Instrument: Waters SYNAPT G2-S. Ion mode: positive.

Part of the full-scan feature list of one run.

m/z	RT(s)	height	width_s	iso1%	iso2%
884.749	635	2.7e4	16	57	-
789.629	635	2.0e4	18	50	-
858.745	635	1.4e4	18	46	-
853.661	635	1.1e4	17	57	-
794.717	636	1.6e5	16	48	-
561.484	636	2.6e4	22	41	-
523.468	637	1.6e5	23	34	6
820.732	637	1.5e5	17	52	-
782.716	637	9.3e4	17	47	13
829.661	637	4.2e4	22	50	-
898.769	637	4.0e4	16	55	-
841.661	637	3.7e4	19	55	-
867.677	637	1.6e4	20	57	-
846.748	638	6.4e4	17	53	-
575.499	638	5.3e4	24	40	-
872.760	638	2.7e4	17	57	-
369.349	638	2.4e4	31	29	-
803.644	638	2.4e4	21	48	-
808.732	639	1.6e5	19	50	-
549.484	639	1.6e5	21	36	-
860.763	639	3.4e4	19	60	-
601.515	639	1.3e4	26	42	-
834.748	640	1.2e5	19	50	-
855.677	640	2.8e4	21	58	-
881.693	640	9.7e3	23	-	-
537.484	641	1.6e5	25	33	7
796.732	641	1.2e5	19	46	12
563.499	641	8.6e4	24	37	-
843.677	641	4.9e4	22	49	-
817.660	641	3.3e4	22	47	20
589.515	641	1.4e4	26	41	-
822.748	642	1.9e5	19	49	-
869.693	642	3.1e4	23	56	-
900.792	642	2.3e4	22	53	-
848.764	643	1.2e5	21	55	-
874.779	643	4.6e4	20	56	-
831.676	643	2.9e4	24	-	-
1128.309	643	2.1e4	21	110	-
836.763	644	1.2e5	22	49	-
810.747	644	1.1e5	22	46	13
895.709	644	1.3e4	22	63	-
577.515	645	9.1e4	26	35	-
857.693	645	3.4e4	23	49	-
888.795	645	1.4e4	23	60	-
551.500	646	1.7e5	29	35	7
862.779	646	5.6e4	22	54	-
603.531	646	3.1e4	29	43	-
832.680	646	1.5e4	23	39	-
850.779	647	9.2e4	25	49	-
824.763	647	9.0e4	24	45	12
565.515	647	6.4e4	31	35	8
845.691	647	2.8e4	26	-	-
591.531	647	2.1e4	31	39	-
883.709	647	1.6e4	25	55	-
876.795	648	5.8e4	25	51	-
871.709	648	2.8e4	25	52	-
693.177	650	1.4e5	68	37	8
902.811	651	3.0e4	27	59	-
897.724	651	1.7e4	26	-	-
846.696	651	1.4e4	26	40	-
885.724	651	1.3e4	29	-	-
923.741	651	9.7e3	28	61	-
838.778	652	4.6e4	27	-	-
864.794	652	3.5e4	28	52	-
579.530	652	3.5e4	39	37	-
859.706	652	1.7e4	28	48	19
890.810	652	1.6e4	29	-	-
605.546	652	1.5e4	36	42	-
711.206	654	1.5e5	74	21	4
878.810	654	2.7e4	33	49	-
904.825	654	1.9e4	34	52	-
839.783	655	2.0e4	28	32	-
852.793	656	2.9e4	33	-	-
710.203	657	3.7e5	76	-	-
873.722	659	1.2e4	33	46	21
866.808	659	1.1e4	36	-	-
899.740	659	1.0e4	25	50	-
853.798	660	1.3e4	33	-	-
892.826	660	1.1e4	36	-	-
932.858	661	9.7e3	47	-	-
906.842	668	1.3e4	44	56	-
